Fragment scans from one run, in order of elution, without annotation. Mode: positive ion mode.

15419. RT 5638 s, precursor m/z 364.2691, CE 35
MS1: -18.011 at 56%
107.0960,6
110.9594,5
121.0056,11
135.1152,10
138.8844,10
145.0660,8
147.1520,5
184.8816,8
219.1075,6
230.0167,25
234.8990,6
251.1780,8
261.1374,12
276.9053,6
286.9702,15
288.0046,8
306.2330,7
311.3168,7
315.0709,24
320.9146,7
323.1846,15
328.6661,34
329.2728,6
333.1583,15
346.1137,100
347.1330,29
349.7483,6
351.6557,8

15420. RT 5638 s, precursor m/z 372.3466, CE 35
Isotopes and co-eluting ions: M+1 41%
336.3644,7
337.3617,4
354.3494,100

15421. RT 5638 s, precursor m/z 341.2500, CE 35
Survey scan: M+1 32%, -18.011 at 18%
249.2097,8
301.3545,4
325.2996,100
334.2375,4

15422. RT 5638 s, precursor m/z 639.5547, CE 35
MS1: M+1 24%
204.8815,7
207.8998,32
329.2571,6
353.0074,12
361.1448,8
369.3073,25
386.8342,22
387.9355,7
389.1187,44
405.3589,5
407.1555,36
411.4999,6
415.7411,12
485.0195,13
498.4626,7
500.3285,7
509.5555,8
511.2639,7
517.0369,9
547.6642,9
562.8863,6
593.2066,12
596.7977,10
598.1877,33
608.6446,18
611.4350,28
621.4014,100
622.6315,50

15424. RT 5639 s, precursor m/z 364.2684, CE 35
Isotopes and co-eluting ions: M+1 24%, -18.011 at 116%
126.9817,7
143.0091,14
145.0745,8
149.1836,20
153.0707,17
157.1638,9
169.1747,4
173.8622,13
201.2348,11
207.0350,8
230.0432,9
234.7734,10
276.2274,10
283.9921,17
297.3417,16
311.2574,4
314.9059,24
318.3239,12
319.1035,14
319.9696,13
322.3688,9
323.3304,5
328.2230,7
328.8447,21
336.2832,20
346.1457,100
346.9314,19
356.0880,20

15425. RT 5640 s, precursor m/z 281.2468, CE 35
93.0775,7
95.0314,9
105.0700,4
111.0375,4
119.1347,6
121.0007,10
123.0690,8
141.1577,5
160.9811,4
163.0971,7
182.8822,37
195.2199,4
196.9820,6
205.0937,14
211.2314,9
217.2080,11
223.0863,15
235.1349,15
239.1636,78
245.3023,69
253.1141,4
263.1178,100
265.1837,4

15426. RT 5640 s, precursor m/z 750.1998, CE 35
219.1651,9
280.3062,10
291.1024,41
419.4186,47
436.2379,38
443.5205,14
536.0369,57
578.4792,11
618.2947,33
623.0488,53
649.6966,36
656.6209,12
665.7936,100
671.0233,13
692.3752,43
703.1936,10
704.3152,30
705.6356,13
706.6732,73
709.2735,50
713.2757,74
714.3572,67
731.7081,57

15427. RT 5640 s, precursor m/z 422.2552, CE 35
140.9468,18
147.0560,18
148.8735,21
207.1008,40
207.8801,19
215.1099,24
225.0948,38
229.2176,29
251.1393,17
257.1301,17
263.2979,21
265.1131,100
281.1786,42
294.9571,21
319.1874,17
325.3983,22
339.1015,19
351.2437,21
355.3353,68
364.1721,52
372.1779,17
373.2037,62
386.9619,31
391.2062,36
396.3229,26
403.3271,33
404.3493,99
405.2581,48

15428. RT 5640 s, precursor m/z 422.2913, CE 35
149.0567,14
167.1372,10
204.9052,15
231.1750,15
233.1882,16
251.3093,12
259.1266,12
261.2437,10
265.1710,90
268.8927,20
275.3052,18
297.1590,15
301.1726,12
327.4058,33
335.4122,13
337.3350,71
355.3433,61
357.1959,13
364.1419,15
369.2282,41
372.9670,39
376.0226,10
386.2027,9
387.1939,34
390.8393,65
401.4147,24
404.2452,100
405.1438,65

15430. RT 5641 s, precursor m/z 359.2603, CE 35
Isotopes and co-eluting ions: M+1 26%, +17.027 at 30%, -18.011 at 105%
247.2195,8
251.2746,24
265.2971,7
341.3548,100

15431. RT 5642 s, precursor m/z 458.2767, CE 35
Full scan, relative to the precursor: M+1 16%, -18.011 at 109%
173.0384,8
199.1615,14
200.8423,25
205.1015,12
291.3486,11
320.3272,9
354.2711,26
370.8531,18
402.3029,12
409.3198,78
416.9101,12
423.2760,26
426.4462,10
427.1381,33
440.1549,100
441.0410,8

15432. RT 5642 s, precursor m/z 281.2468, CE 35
81.0098,6
94.9947,14
97.0151,7
107.0841,3
108.8754,9
125.0403,3
155.8726,12
169.0707,16
178.9707,7
211.0280,4
220.9619,4
223.1684,26
239.2485,81
245.2285,49
249.1274,5
249.9186,8
253.2257,5
263.1917,100
265.0876,8

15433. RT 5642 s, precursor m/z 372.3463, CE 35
323.0934,4
327.0092,4
336.3940,4
354.2755,100
355.1100,4

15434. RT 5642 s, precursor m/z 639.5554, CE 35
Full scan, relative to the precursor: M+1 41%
198.7908,100
267.8297,22
301.1623,52
369.4395,59
387.4213,46
389.4408,59
441.8385,69
471.2141,57
487.4315,58
593.9918,24
611.7720,10
621.2750,86
623.1420,50
633.4885,25

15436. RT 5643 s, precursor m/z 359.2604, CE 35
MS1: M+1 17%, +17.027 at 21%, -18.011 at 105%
247.2510,5
251.2734,28
265.2039,10
341.2614,100

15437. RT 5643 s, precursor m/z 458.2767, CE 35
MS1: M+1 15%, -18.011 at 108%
145.1286,13
205.9130,16
219.1871,24
224.8779,18
233.2863,13
237.9169,9
239.2000,13
260.2627,12
304.0735,11
338.7520,16
340.2965,11
359.8708,12
371.4054,21
385.0602,11
387.1781,25
399.0572,13
408.1432,76
409.1245,18
412.1561,22
422.1071,24
423.0131,58
426.1844,9
427.2323,11
429.3076,10
431.8628,26
439.4310,84
440.3357,100
441.1326,63

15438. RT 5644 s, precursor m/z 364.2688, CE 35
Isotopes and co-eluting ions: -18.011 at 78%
123.0353,16
134.9767,5
152.9869,39
253.2389,9
261.3099,59
277.1507,41
277.9593,7
311.2784,4
313.2723,34
315.2566,36
316.1860,14
320.0476,5
328.8190,47
346.0139,100
355.4334,12

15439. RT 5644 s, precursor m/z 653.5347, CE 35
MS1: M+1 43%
265.2911,4
333.2174,6
383.2542,6
390.3955,6
401.3688,9
407.1851,5
417.5100,8
439.5105,4
443.4106,4
619.3169,4
636.4917,100

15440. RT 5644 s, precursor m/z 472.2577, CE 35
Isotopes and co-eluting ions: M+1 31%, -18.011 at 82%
177.2124,15
179.0200,10
182.9128,30
251.1997,9
259.2222,9
269.3125,15
293.1252,52
299.1224,24
314.8236,10
365.3430,14
398.1399,12
400.4133,15
402.6895,14
408.3005,27
412.0827,10
419.3515,75
423.0682,22
426.1086,35
430.2890,11
432.2002,26
434.2072,13
437.1619,19
438.4861,16
441.2852,18
444.2069,31
449.2494,60
454.4524,100
470.1962,17

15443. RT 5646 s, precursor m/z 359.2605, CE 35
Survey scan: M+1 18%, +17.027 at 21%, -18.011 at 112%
247.3069,5
251.2824,30
265.2888,11
315.1922,3
341.2597,100

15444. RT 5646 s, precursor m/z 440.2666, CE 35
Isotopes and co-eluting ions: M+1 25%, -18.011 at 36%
142.9546,9
194.2466,6
199.2233,3
212.8882,4
221.1552,10
225.0411,4
234.8459,4
236.2578,3
237.1771,7
245.1860,11
263.0869,11
277.1671,3
295.3437,7
299.0949,6
328.2135,3
337.1593,8
339.2654,14
353.1979,32
365.9639,15
369.3588,5
370.7766,12
375.1959,6
381.1122,8
404.4726,23
405.1797,14
422.3128,100

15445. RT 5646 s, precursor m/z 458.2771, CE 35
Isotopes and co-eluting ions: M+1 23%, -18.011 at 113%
197.0081,4
203.1002,8
204.2122,4
207.1132,5
240.9884,9
243.1886,8
270.3296,10
282.1445,5
304.0358,6
309.3830,5
313.1107,6
328.0652,5
330.0353,4
337.1086,4
356.2588,9
371.4518,12
398.4874,4
400.7149,5
412.1042,7
416.9510,5
422.9669,10
426.3623,17
427.3756,13
430.6505,4
439.2717,8
440.0875,100
441.1730,19
449.2940,4

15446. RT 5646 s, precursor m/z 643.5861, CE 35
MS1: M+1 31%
286.2525,9
287.1841,25
353.0563,60
500.3733,33
541.7421,67
555.2198,91
595.0076,69
597.0028,52
597.7518,49
609.2963,13
612.0064,68
625.5583,100
636.4687,78

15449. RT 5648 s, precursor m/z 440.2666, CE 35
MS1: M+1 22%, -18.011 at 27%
131.0230,5
145.0430,4
149.1497,6
157.0972,9
191.1363,8
197.1301,7
209.0041,6
237.2143,5
295.3028,7
312.0121,6
328.3044,4
345.7886,5
353.3666,20
365.7244,11
371.0605,9
376.1004,7
386.7502,27
387.3840,18
400.3662,10
402.8976,5
404.3562,19
405.0146,22
408.7228,10
417.0843,8
421.2839,27
422.1891,100
423.3130,15
424.8226,4

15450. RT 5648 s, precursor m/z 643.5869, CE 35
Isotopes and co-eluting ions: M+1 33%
327.6985,8
357.3549,39
417.7401,12
445.8282,9
464.7274,20
499.2840,12
559.3154,100
565.1108,10
571.9251,37
579.3409,18
585.8199,20
593.8760,8
607.3528,76
609.7714,12
625.5207,56

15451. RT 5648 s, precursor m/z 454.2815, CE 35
147.0886,17
157.1939,14
171.1281,9
192.9436,8
226.8866,8
283.0475,14
309.1006,9
321.7058,10
325.7526,8
353.4035,13
363.8540,18
383.2680,9
387.0001,16
394.1224,8
395.2923,13
398.3305,7
400.1853,14
401.2225,7
403.3546,9
404.2580,9
407.3024,14
408.1057,26
408.8777,21
411.6814,7
418.8757,7
423.0831,8
435.1440,10
436.0797,100

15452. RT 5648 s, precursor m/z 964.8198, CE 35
468.1845,83
504.4881,57
542.6647,100
699.3058,32
746.9885,27
837.6430,47
920.3817,51
932.2823,98
946.8603,55

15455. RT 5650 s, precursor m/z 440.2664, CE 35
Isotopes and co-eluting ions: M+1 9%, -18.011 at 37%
153.0977,5
165.1238,10
175.1757,5
196.9865,8
207.0462,6
217.7584,7
235.2140,12
237.2997,7
248.1535,5
263.2063,9
269.6977,6
277.2971,8
291.2733,6
330.1602,8
339.2003,10
347.8007,7
357.4100,9
365.3947,20
366.2265,13
379.2404,8
382.3777,5
386.7398,30
387.3953,13
399.2542,6
404.8595,21
422.2538,100
423.4515,5
424.4524,9

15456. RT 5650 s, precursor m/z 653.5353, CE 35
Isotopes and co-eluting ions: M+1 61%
369.3654,6
383.3607,5
403.2918,8
406.9323,3
443.4124,4
546.4100,5
580.1876,4
612.3298,5
635.6762,100

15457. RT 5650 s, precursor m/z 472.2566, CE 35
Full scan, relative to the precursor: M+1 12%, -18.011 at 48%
144.9529,8
158.9247,4
183.2341,18
191.1257,6
233.2342,5
242.8480,6
254.0055,9
261.2415,6
305.2368,15
361.7014,5
365.0317,5
378.8277,6
382.7836,8
393.0135,5
409.0861,4
411.1662,26
412.3061,6
418.2678,11
418.9346,24
422.1782,5
423.3136,11
431.2148,4
436.1405,11
437.3642,6
439.3893,6
441.1107,9
454.0343,100
455.0017,24

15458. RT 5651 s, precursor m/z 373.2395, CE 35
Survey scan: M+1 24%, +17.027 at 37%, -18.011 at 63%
159.1142,4
279.1633,19
281.3266,30
298.7900,8
317.0713,6
319.3383,3
337.1859,16
338.1562,3
354.2514,41
355.3126,100

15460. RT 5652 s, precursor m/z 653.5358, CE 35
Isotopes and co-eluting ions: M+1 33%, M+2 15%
303.8651,3
386.9272,4
389.2858,7
401.4411,4
403.3339,3
431.3461,5
453.4011,5
471.3594,6
523.5237,3
593.3806,4
599.8521,7
635.1012,20
635.7404,100

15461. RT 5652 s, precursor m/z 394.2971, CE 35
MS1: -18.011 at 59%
125.0478,14
150.1308,43
151.1037,42
184.0415,55
195.2128,42
200.2054,29
217.1998,19
265.1756,27
281.0932,9
284.3130,9
291.2003,13
306.3571,11
310.2310,18
327.2703,25
330.9855,19
335.2646,11
340.3407,12
341.3656,12
344.8557,24
349.1697,24
350.1698,22
353.3853,10
358.9143,100
360.1150,7
363.3804,47
370.6709,38
376.2473,64
377.4510,93

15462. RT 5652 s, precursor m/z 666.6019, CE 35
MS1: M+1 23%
250.2349,32
400.0760,18
432.6874,8
444.4789,35
507.2398,8
528.3573,25
553.3796,52
577.6851,16
582.4080,49
586.2105,14
590.5449,28
602.1960,5
603.2739,13
608.8192,15
620.0872,75
622.4534,19
623.0955,50
630.6440,35
646.4984,12
648.0127,100
648.8008,62
649.6437,32
662.1374,13
664.5765,25

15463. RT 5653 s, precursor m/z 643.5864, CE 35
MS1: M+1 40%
318.8933,19
366.3915,9
375.4377,19
377.2613,5
387.2525,4
390.9191,10
412.2690,11
414.5074,7
454.0830,21
468.3019,23
469.1862,20
480.6501,25
486.4111,8
513.5057,5
515.5363,12
565.4125,24
584.3663,4
594.3210,13
597.2986,13
599.6553,13
611.5039,15
622.7293,20
624.5958,56
625.6494,100

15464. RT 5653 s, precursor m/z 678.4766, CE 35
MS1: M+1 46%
265.0983,4
291.3534,7
334.8174,6
378.9729,10
429.0318,4
433.4437,5
481.1179,9
584.1848,3
632.1158,3
661.3757,100

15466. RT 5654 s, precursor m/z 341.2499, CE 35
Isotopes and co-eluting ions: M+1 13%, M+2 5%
173.0344,8
211.1787,5
299.3365,5
305.1556,5
323.3055,100

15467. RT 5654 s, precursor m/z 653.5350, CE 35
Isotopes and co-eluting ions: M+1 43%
371.1660,5
386.8896,5
389.1899,12
401.4251,12
439.3162,4
467.4255,4
471.8121,5
575.6372,5
599.4479,4
617.9412,3
635.6056,100

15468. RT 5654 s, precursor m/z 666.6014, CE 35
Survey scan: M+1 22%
189.2032,11
452.8180,37
589.2244,100
605.3315,84
607.4854,41
612.5549,14
624.9369,28

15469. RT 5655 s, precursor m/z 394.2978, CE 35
143.1050,4
146.9510,31
212.8091,7
226.9564,6
255.0933,3
268.1838,48
280.2244,7
286.8153,9
301.8604,4
304.1382,8
328.7283,6
334.1729,17
341.2180,62
345.0941,52
348.9783,25
358.3666,10
362.8341,28
370.6942,17
376.4006,100
377.2456,66
379.0558,9

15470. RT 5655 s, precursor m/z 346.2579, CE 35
124.9228,7
137.0782,10
149.0664,10
150.9198,20
168.9096,53
173.0449,10
177.9318,12
195.0724,16
197.1440,19
202.0651,13
227.1892,28
237.1026,14
251.0403,14
274.9105,34
278.0743,7
279.2195,90
289.9639,10
293.0593,32
293.6921,31
300.0915,14
301.2500,18
310.2457,77
315.0946,27
318.2683,8
326.3379,13
328.0809,100
328.9884,77
332.2849,7

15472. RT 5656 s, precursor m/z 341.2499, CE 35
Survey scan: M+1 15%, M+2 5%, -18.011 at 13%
143.0208,9
158.9734,3
173.0709,8
247.2084,8
305.3016,7
323.3221,100

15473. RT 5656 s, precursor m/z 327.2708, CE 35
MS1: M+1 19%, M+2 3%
156.1405,4
199.9926,4
214.1036,6
249.8090,6
279.2778,13
282.1562,3
292.0934,5
293.1994,6
297.2870,21
310.1736,100
311.0015,8

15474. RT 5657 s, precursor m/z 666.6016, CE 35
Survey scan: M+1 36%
337.4080,49
427.0776,100
529.4554,45
578.6580,80
621.0951,84
624.9316,63

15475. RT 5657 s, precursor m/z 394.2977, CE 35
181.0956,23
275.3156,13
296.2905,38
311.0790,38
324.1779,29
326.1419,72
348.3620,73
352.8692,11
358.8885,100
363.6924,32
374.9582,9
376.8217,49

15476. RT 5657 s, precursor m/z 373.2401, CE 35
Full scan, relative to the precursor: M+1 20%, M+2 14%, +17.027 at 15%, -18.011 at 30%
112.9485,3
120.9684,4
150.9715,3
171.1380,10
213.0262,4
229.1718,3
259.9510,4
264.9721,6
279.2772,11
281.2866,14
301.2941,4
303.2335,4
326.8482,3
328.8539,4
334.8229,3
337.2264,14
354.4131,26
355.3286,100
356.4291,5
364.7691,5

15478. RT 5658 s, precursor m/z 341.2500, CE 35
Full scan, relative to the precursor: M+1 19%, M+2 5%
135.0745,4
142.9006,5
173.0507,7
183.1269,4
210.9760,5
247.2389,7
305.2179,7
323.2711,100
331.9308,3

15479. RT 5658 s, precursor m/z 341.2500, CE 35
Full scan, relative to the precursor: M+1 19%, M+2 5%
249.2751,5
307.3029,7
325.2165,100

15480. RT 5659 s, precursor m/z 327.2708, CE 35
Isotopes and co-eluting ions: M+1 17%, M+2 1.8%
143.9904,4
172.0329,4
193.2417,6
214.0436,7
249.8956,6
251.2492,3
258.2986,3
279.3022,10
282.3127,6
293.2854,4
296.8878,15
310.1516,100
311.0490,11

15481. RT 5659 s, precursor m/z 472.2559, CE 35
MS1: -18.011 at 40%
154.9094,10
177.9527,22
182.9225,5
192.9980,4
200.9953,14
224.1673,4
233.0069,10
247.2905,3
284.1036,4
299.1537,5
324.2127,4
359.2438,4
364.1430,4
373.3552,4
382.6699,5
391.2280,4
395.1821,13
404.3575,5
405.0819,12
407.7339,3
418.7411,8
431.1545,27
436.8223,10
437.8880,7
440.1560,3
441.0592,10
454.1329,100
455.1378,5

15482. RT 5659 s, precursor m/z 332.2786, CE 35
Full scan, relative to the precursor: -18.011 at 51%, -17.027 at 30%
106.9785,6
132.1504,10
135.0488,8
150.9244,6
162.0423,7
173.0616,14
183.0214,22
188.1081,9
199.1847,9
201.0399,14
205.1409,14
220.2010,5
227.1199,22
229.1402,9
232.1073,23
238.0751,13
247.0873,13
247.8176,15
254.7674,16
260.2852,14
261.1249,12
289.0581,11
291.2155,10
297.1890,6
301.2154,12
314.1141,52
315.0106,100
322.7682,38

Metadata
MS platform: LTQ-FT (Thermo Fisher Scientific)
Sample: a blank or control run
Project: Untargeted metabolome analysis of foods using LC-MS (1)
